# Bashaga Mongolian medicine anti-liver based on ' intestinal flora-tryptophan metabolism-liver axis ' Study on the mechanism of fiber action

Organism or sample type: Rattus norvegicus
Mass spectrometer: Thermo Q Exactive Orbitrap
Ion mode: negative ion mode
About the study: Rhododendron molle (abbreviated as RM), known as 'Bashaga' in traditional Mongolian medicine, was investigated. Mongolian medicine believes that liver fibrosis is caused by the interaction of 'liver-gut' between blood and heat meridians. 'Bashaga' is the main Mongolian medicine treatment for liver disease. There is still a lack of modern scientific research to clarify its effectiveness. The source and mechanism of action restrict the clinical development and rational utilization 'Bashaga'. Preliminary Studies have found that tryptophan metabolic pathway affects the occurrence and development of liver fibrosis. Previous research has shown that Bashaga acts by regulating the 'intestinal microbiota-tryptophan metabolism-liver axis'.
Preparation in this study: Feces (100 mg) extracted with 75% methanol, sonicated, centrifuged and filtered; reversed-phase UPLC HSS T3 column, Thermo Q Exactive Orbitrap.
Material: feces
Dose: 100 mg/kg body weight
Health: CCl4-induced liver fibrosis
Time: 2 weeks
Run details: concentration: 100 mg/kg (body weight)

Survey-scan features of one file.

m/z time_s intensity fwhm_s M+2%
183.1380 280 1.1e5 11 -
611.2124 280 1.1e5 26 -
550.3014 280 1.1e5 17 -
441.1942 280 8.1e4 13 -
316.7387 280 5.9e4 37 -
374.6057 280 5.8e4 11 -
160.0392 280 5.7e4 17 -
426.2129 282 2.3e5 9 -
941.5099 282 1.7e5 11 -
509.3479 282 1.7e5 97 -
321.1704 282 1.4e5 30 -
431.2044 282 1.2e5 9 -
459.0932 284 2.2e5 9 -
539.2678 284 1.7e5 35 -
417.2643 284 1.6e5 48 -
403.1895 284 1.1e5 9 -
581.2020 284 8.5e4 11 -
329.1055 284 7.7e4 9 -
793.3019 284 7.5e4 30 -
239.1284 284 7.4e4 15 -
547.2924 284 7.2e4 19 -
553.3197 286 4.6e5 15 -
437.3020 286 3.4e5 9 -
373.1687 286 3.3e5 28 -
459.2752 286 2.7e5 13 -
361.1136 286 2.2e5 15 -
483.3079 286 2.0e5 9 -
589.3015 286 9.5e4 9 -
369.0909 289 4.0e5 9 -
279.6140 289 3.7e5 22 -
571.3256 289 2.6e5 9 -
462.3221 289 2.3e5 13 -
176.0343 289 7.1e4 63 -
595.2569 289 5.6e4 9 -
526.2476 291 4.8e5 9 -
253.1441 291 4.1e5 33 -
346.0591 291 4.1e5 9 -
329.0691 291 3.9e5 11 -
211.1332 291 3.9e5 11 -
359.2802 291 3.7e5 13 -
